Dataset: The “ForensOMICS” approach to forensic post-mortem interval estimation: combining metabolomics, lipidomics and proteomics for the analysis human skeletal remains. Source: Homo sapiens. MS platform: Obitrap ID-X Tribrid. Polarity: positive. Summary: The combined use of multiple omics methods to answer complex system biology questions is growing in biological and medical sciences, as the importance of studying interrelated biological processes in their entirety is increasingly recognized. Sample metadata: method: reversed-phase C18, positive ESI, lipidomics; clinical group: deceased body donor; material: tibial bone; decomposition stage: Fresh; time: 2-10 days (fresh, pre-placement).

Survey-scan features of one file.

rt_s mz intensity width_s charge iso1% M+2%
620 682.999 5.6e5 11 - - -
620 699.594 4.7e5 11 - - -
620 892.707 4.3e5 9 - - -
621 800.560 7.4e5 4 - - -
621 748.645 4.5e5 12 - - -
622 906.881 9.8e5 10 1 67 -
622 840.724 8.3e5 2 - - -
622 592.755 5.5e5 12 - - -
622 899.133 5.5e5 6 - - -
622 865.595 5.2e5 19 - - -
622 914.513 5.0e5 13 - - -
622 928.800 4.9e5 12 - - -
623 726.639 8.7e5 4 - - -
623 663.571 5.7e5 7 - - -
623 1184.842 4.2e5 9 - - -
623 680.597 6.4e5 6 - - -
623 977.852 5.1e5 6 - - -
624 927.705 6.2e5 12 1 74 -
624 873.739 4.4e5 4 - - -
624 712.640 1.7e6 6 1 42 -
624 698.608 1.5e6 5 1 41 -
624 1010.857 1.3e6 13 - - -
624 760.645 1.0e6 6 1 70 -
624 880.113 9.9e5 8 - - -
624 966.831 9.4e5 15 1 58 -
624 898.755 9.3e5 9 - - -
624 968.845 8.9e5 12 1 71 -
624 822.071 8.7e5 10 - - -
624 999.828 8.0e5 6 1 53 -
624 577.519 6.2e5 8 - - -
624 907.672 5.7e5 7 - - -
624 803.710 4.8e5 13 - - -
624 887.612 4.7e5 9 2 71 -
624 924.140 4.5e5 7 - - -
624 922.667 4.1e5 22 - - -
625 573.488 1.4e6 9 - - -
625 846.754 1.1e6 9 - - -
625 974.836 9.8e5 11 1 70 -
625 523.472 7.1e5 5 - - -
625 929.758 5.4e5 3 - - -
625 608.633 4.7e5 3 - - -
625 438.343 4.1e5 22 - - -
625 1012.866 4.0e5 11 - - -
626 676.660 7.4e5 4 1 60 -
626 671.576 4.8e5 11 - - -
626 681.601 4.4e5 5 - - -
626 894.802 1.9e6 14 - - -
626 549.487 4.1e5 14 - - -
626 828.670 4.0e5 8 - - -
627 988.853 1.1e6 15 - - -
627 574.491 7.0e5 12 - - -
627 601.518 5.0e5 12 - - -
627 744.653 1.2e6 5 1 56 -
628 672.627 7.5e5 5 - - -
628 847.758 8.2e5 9 - - -
628 814.712 5.8e5 3 - - -
629 872.770 2.2e6 6 1 72 -
629 964.713 5.5e5 24 - - -
629 868.758 1.7e6 7 - - -
630 636.656 5.2e5 4 - - -
631 898.787 8.7e5 4 1 73 -
631 592.755 4.0e5 3 - - -
631 854.686 5.8e5 5 - - -
631 452.322 4.3e5 15 - - -
632 734.020 1.9e6 7 - - -
632 727.624 1.7e6 3 1 51 -
632 836.087 1.7e6 7 - - -
632 664.603 1.6e6 6 1 45 -
632 660.484 1.5e6 7 - - -
632 867.744 1.1e6 4 - - -
632 866.738 9.7e5 2 - - -
632 989.858 8.7e5 3 - - -
632 1022.893 7.9e5 3 1 76 -
632 727.026 6.6e5 3 - - -
632 614.448 6.3e5 4 - - -
632 594.445 5.9e5 3 - - -
632 1096.792 5.9e5 6 - - -
632 945.652 5.8e5 6 - - -
632 602.443 5.6e5 6 - - -
632 920.687 5.6e5 3 - - -
632 923.636 5.4e5 26 1 85 -
632 987.838 5.2e5 4 - - -
632 1184.844 4.7e5 11 - - -
632 395.357 4.2e5 6 - - -
632 705.012 4.2e5 5 - - -
632 874.748 2.0e6 8 - - -
632 834.614 1.0e6 10 - - -
632 682.613 9.2e5 4 1 58 -
632 836.588 7.6e5 7 - - -
632 982.821 5.9e5 11 1 91 -
632 1037.775 5.7e5 19 - - -
632 928.798 4.5e5 7 - - -
633 756.033 1.7e6 7 1 16 -
633 900.764 1.4e6 8 - - -
633 821.569 1.1e6 5 - - -
633 452.359 9.5e5 4 - - -
633 599.503 8.8e5 8 1 41 -
633 869.762 8.3e5 10 - - -
633 672.525 7.7e5 5 - - -
633 1055.297 6.9e5 5 1 90 63
633 929.795 6.4e5 7 - - -
633 570.421 6.3e5 4 - - -
633 687.569 5.5e5 5 - - -
633 532.384 5.0e5 5 - - -
633 793.064 4.9e5 7 - - -
633 629.467 4.4e5 9 - - -
633 660.987 4.4e5 7 - - -
633 558.418 4.3e5 5 - - -
633 568.401 4.3e5 8 - - -
633 760.541 4.0e5 8 1 55 -
633 592.420 3.9e5 5 - - -
633 946.152 4.4e5 5 - - -
634 921.749 2.0e6 12 - - -
634 879.611 7.9e5 6 - - -
634 1054.296 5.8e5 4 - - -
634 548.727 4.9e5 11 3 72 -
634 988.814 4.5e5 5 1 96 -
634 790.689 1.8e6 8 1 48 -
634 948.822 1.7e6 22 1 65 -
634 867.703 1.7e6 9 - - -
634 981.820 9.8e5 11 - - -
634 986.837 8.9e5 18 - - -
634 668.482 7.2e5 25 - - -
634 901.768 6.5e5 14 - - -
634 853.768 5.5e5 11 - - -
634 955.804 5.1e5 5 - - -
634 425.367 5.0e5 19 - - -
634 888.111 4.9e5 6 - - -
634 842.692 4.7e5 7 - - -
634 580.429 4.0e5 7 - - -
635 577.744 4.4e5 8 - - -
635 924.139 7.0e5 5 - - -
635 572.433 5.0e5 7 - - -
636 967.809 6.1e5 9 - - -
636 533.718 5.5e5 4 3 103 -
636 1006.867 4.9e5 8 - - -
636 563.068 4.5e5 13 - - -
636 887.610 3.9e5 13 - - -
637 852.764 7.3e5 20 - - -
637 804.670 6.4e5 5 1 74 -
637 817.710 5.4e5 3 - - -
637 665.664 4.9e5 5 - - -
637 1008.839 4.7e5 10 - - -
640 652.660 7.9e5 5 1 54 -
640 947.805 6.7e5 7 - - -
640 816.704 6.6e5 9 - - -
640 578.078 5.5e5 3 - - -
641 968.821 6.2e5 9 - - -
641 929.719 5.8e5 9 1 57 -
641 905.799 2.4e6 12 - - -
641 814.691 1.9e6 7 1 60 -
641 887.732 6.6e5 12 - - -
641 975.838 6.6e5 9 - - -
641 842.717 5.1e5 6 - - -
643 912.807 1.5e6 9 - - -
643 868.719 1.3e6 12 - - -
643 592.420 4.0e5 8 - - -
644 664.660 9.9e5 12 - - -
645 727.623 7.6e5 5 1 57 -
645 727.025 4.8e5 16 - - -
645 876.764 2.2e6 18 - - -
645 930.810 1.5e6 16 - - -
645 868.788 1.3e6 12 - - -
645 903.783 1.2e6 6 - - -
645 965.849 1.1e6 12 - - -
645 363.311 6.7e5 17 - - -
645 973.823 4.3e5 7 - - -
645 815.077 4.0e5 6 - - -
646 939.831 1.3e6 11 - - -
647 931.813 1.0e6 18 - - -
647 896.813 7.0e5 6 - - -
647 778.691 6.1e5 8 1 39 -
647 804.670 4.4e5 4 - - -
647 945.650 4.3e5 3 - - -
647 956.825 4.1e5 9 - - -
647 539.049 4.1e5 8 - - -
647 919.733 1.6e6 14 1 50 -
647 850.748 1.4e6 7 1 56 -
648 877.768 1.5e6 14 - - -
648 950.836 1.4e6 16 - - -
648 383.332 1.1e6 3 1 26 -
648 854.743 1.0e6 6 - - -
648 752.673 8.7e5 6 1 34 -
648 776.675 8.4e5 6 - - -
648 646.469 8.1e5 5 - - -
648 830.686 5.2e5 5 1 76 -
648 972.821 4.7e5 12 - - -
648 957.830 4.5e5 4 - - -
648 955.736 4.3e5 12 - - -
648 966.856 4.1e5 4 - - -
648 978.865 4.1e5 1 - - -
648 629.468 4.0e5 12 - - -
651 988.852 9.9e5 11 1 64 -
651 951.840 7.0e5 26 - - -
651 969.826 6.6e5 20 - - -
651 705.012 5.7e5 2 - - -
651 1131.312 4.2e5 4 - - -
651 868.758 1.5e6 3 1 69 -
651 778.547 6.2e5 31 - - -
651 1128.315 5.7e5 4 1 74 104
651 575.503 5.7e5 10 - - -
651 887.609 4.9e5 6 - - -
651 866.098 4.7e5 6 2 68 -
651 1184.844 4.2e5 6 - - -
652 482.369 4.5e5 19 - - -
652 791.593 4.0e5 6 - - -
653 813.572 1.8e6 6 - - -
653 858.602 7.5e5 5 - - -
653 551.504 7.0e5 6 - - -
653 594.445 6.3e5 7 - - -
653 878.641 6.2e5 4 - - -
653 993.748 5.1e5 16 - - -
653 552.507 4.2e5 5 - - -
653 885.782 1.2e6 18 - - -
654 710.644 5.7e5 5 - - -
655 601.519 1.6e6 15 1 48 -
655 874.785 1.6e6 12 1 63 -
655 900.801 1.1e6 8 1 88 -
655 920.756 8.1e5 10 - - -
655 840.707 6.7e5 10 - - -
655 577.519 6.7e5 15 1 50 -
655 841.710 6.4e5 4 - - -
655 572.432 6.0e5 21 - - -
655 665.586 5.3e5 5 1 38 -
655 432.281 5.0e5 5 - - -
655 1141.821 4.8e5 5 - - -
655 940.798 4.8e5 15 - - -
655 1011.867 4.5e5 10 1 70 -
655 603.533 4.4e5 21 - - -
655 711.648 4.3e5 4 - - -
655 925.822 4.1e5 13 - - -
655 742.681 5.8e5 6 - - -
657 636.665 6.3e5 5 1 39 -
658 895.778 2.4e6 4 - - -
658 743.616 1.4e6 6 1 55 -
658 874.757 9.6e5 8 - - -
658 842.744 7.4e5 5 1 76 -
658 808.702 6.2e5 7 1 53 -
658 830.686 5.4e5 7 1 55 -
658 983.837 5.0e5 10 1 95 -
658 834.718 4.5e5 9 - - -
658 682.999 4.3e5 7 - - -
658 1009.851 4.0e5 13 - - -
658 922.807 2.3e6 6 1 71 -
658 884.727 1.2e6 8 1 41 -
660 769.631 1.7e6 8 1 49 -
660 840.756 1.3e6 7 - - -
660 678.676 9.2e5 6 1 54 -
660 910.747 8.3e5 9 - - -
660 795.718 4.7e5 7 - - -
660 806.723 4.3e5 8 - - -
660 1008.880 4.9e5 11 - - -
661 957.823 4.4e5 7 - - -
662 883.721 2.1e6 8 - - -
662 795.647 1.6e6 9 1 72 -
662 908.733 1.6e6 7 1 74 -
662 792.563 1.4e6 5 - - -
662 800.676 7.6e5 4 1 61 -
662 624.456 6.5e5 7 - - -
662 607.095 5.6e5 4 - - -
662 843.705 5.5e5 5 - - -
662 911.755 5.3e5 9 - - -
662 822.573 5.2e5 10 - - -
662 421.353 4.6e5 6 - - -
662 497.425 4.6e5 9 - - -
662 554.427 4.4e5 4 - - -
662 888.111 4.3e5 9 - - -
662 637.115 4.0e5 6 - - -
663 971.844 6.6e5 10 - - -
663 912.713 4.2e5 9 - - -
663 832.739 4.0e5 7 - - -
663 821.734 4.0e5 8 - - -
664 948.821 1.8e6 8 1 83 -
664 778.046 1.4e6 6 - - -
664 974.837 1.3e6 11 - - -
664 972.856 9.7e5 16 - - -
664 887.609 4.6e5 6 - - -
664 868.788 4.5e5 4 - - -
664 1016.884 4.4e5 9 1 70 -
664 1184.845 4.2e5 6 - - -
665 821.663 1.3e6 7 1 57 14
665 900.771 1.2e6 10 1 24 -
665 970.841 1.1e6 16 - - -
665 977.856 1.1e6 13 - - -
665 934.843 6.2e5 10 1 60 -
665 911.709 5.5e5 7 - - -
665 568.401 4.1e5 3 - - -
665 621.770 3.9e5 15 - - -
669 847.678 6.1e5 9 1 59 -
669 942.776 5.4e5 10 - - -
671 976.852 1.6e6 13 - - -
671 367.337 1.0e6 5 - - -
671 975.840 9.5e5 11 - - -
671 990.868 9.0e5 11 - - -
671 726.661 7.1e5 4 1 43 -
671 978.866 6.8e5 11 - - -
671 724.718 4.3e5 6 - - -
672 1002.869 8.0e5 12 1 71 -
672 958.841 6.0e5 14 - - -
672 852.764 4.2e5 9 - - -
673 941.779 1.5e6 13 - - -
673 991.872 7.3e5 12 1 49 -
673 519.043 4.7e5 4 3 61 -
673 873.694 4.7e5 6 1 58 -
673 806.721 1.9e6 8 1 58 20
673 527.905 6.2e5 22 - - -
673 513.387 6.1e5 9 - - -
673 979.871 4.2e5 15 - - -
674 880.792 6.1e5 10 - - -
674 505.891 4.9e5 16 - - -
674 563.403 4.5e5 6 - - -
674 378.359 4.3e5 14 - - -
674 878.780 1.9e6 7 - - -
674 369.352 4.0e5 4 - - -
675 832.701 4.4e5 5 - - -
676 710.645 2.2e6 5 1 51 -
676 886.746 2.2e6 7 1 51 -
676 904.795 2.0e6 11 1 64 -
676 932.826 1.9e6 21 1 71 -
676 682.613 1.6e6 5 1 46 14
676 832.738 1.6e6 9 1 62 -
676 898.765 1.2e6 13 - - -
676 879.783 1.1e6 7 - - -
676 1004.882 4.0e5 13 - - -
679 951.803 2.4e6 8 1 38 -
679 927.790 4.7e5 13 - - -
679 928.729 4.3e5 8 - - -
679 422.385 5.3e5 10 - - -
680 549.416 1.8e6 27 - - -
680 548.393 5.4e5 32 - - -
680 534.053 4.9e5 5 - - -
680 948.786 2.3e6 8 1 58 -
680 923.844 1.7e6 14 - - -
680 974.874 1.6e6 5 1 52 21
680 830.723 1.4e6 8 1 59 -
680 926.787 1.3e6 13 - - -
680 535.400 9.4e5 72 - - -
680 927.725 7.9e5 8 - - -
680 505.390 7.8e5 29 - - -
680 858.755 7.7e5 6 1 58 -
680 577.744 6.8e5 6 - - -
680 708.512 6.1e5 15 - - -
680 973.861 5.6e5 14 - - -
680 896.819 4.3e5 15 - - -
681 976.817 1.6e6 4 1 54 18
681 885.789 6.3e5 13 1 67 -
681 592.420 5.3e5 7 3 96 -
681 491.375 4.4e5 8 - - -
681 513.889 4.2e5 28 - - -
681 847.678 4.1e5 4 1 55 -
683 857.743 4.4e5 7 - - -
685 938.780 1.9e6 4 1 55 28
685 745.632 9.7e5 5 1 52 -
685 808.737 9.5e5 6 1 59 -
685 856.738 7.1e5 7 - - -
685 787.621 5.1e5 5 - - -
685 880.718 4.8e5 3 - - -
686 793.064 4.9e5 8 - - -
687 965.718 4.4e5 7 - - -
687 949.722 4.2e5 7 - - -
687 1184.844 4.0e5 8 - - -
687 921.691 4.0e5 6 - - -
688 834.753 1.2e6 9 - - -
688 858.100 1.1e6 12 - - -
688 1036.771 8.4e5 3 - - -
688 880.113 8.2e5 4 2 58 -
688 1168.849 7.9e5 14 1 62 -
688 871.738 6.4e5 4 - - -
688 521.456 5.9e5 6 - - -
688 985.852 5.6e5 6 - - -
688 1140.817 5.4e5 3 - - -
688 832.636 4.8e5 23 - - -
688 813.637 4.6e5 8 - - -
688 814.641 4.6e5 4 - - -
688 1125.825 4.5e5 7 - - -
688 549.488 4.4e5 3 - - -
688 946.152 4.4e5 9 - - -
688 844.587 4.1e5 13 - - -
688 865.595 5.1e5 8 - - -
688 1096.790 5.1e5 6 - - -
688 935.847 4.0e5 5 - - -
688 408.333 3.9e5 5 - - -
689 818.632 1.1e6 7 - - -
689 923.637 5.3e5 13 - - -
689 799.029 5.2e5 3 - - -
689 771.051 4.9e5 4 - - -
689 786.459 4.8e5 6 - - -
689 888.111 4.2e5 9 - - -
689 837.090 4.0e5 6 - - -
689 896.812 6.9e5 6 - - -
689 839.651 5.6e5 9 - - -
691 866.097 5.9e5 9 - - -
691 859.751 4.3e5 3 - - -
691 860.769 1.2e6 7 - - -
692 825.360 6.0e5 5 - - -
692 812.165 6.0e5 6 - - -
692 960.856 5.2e5 5 - - -
692 636.780 4.6e5 21 - - -
693 886.784 8.7e5 8 1 62 -
693 840.656 4.7e5 7 - - -
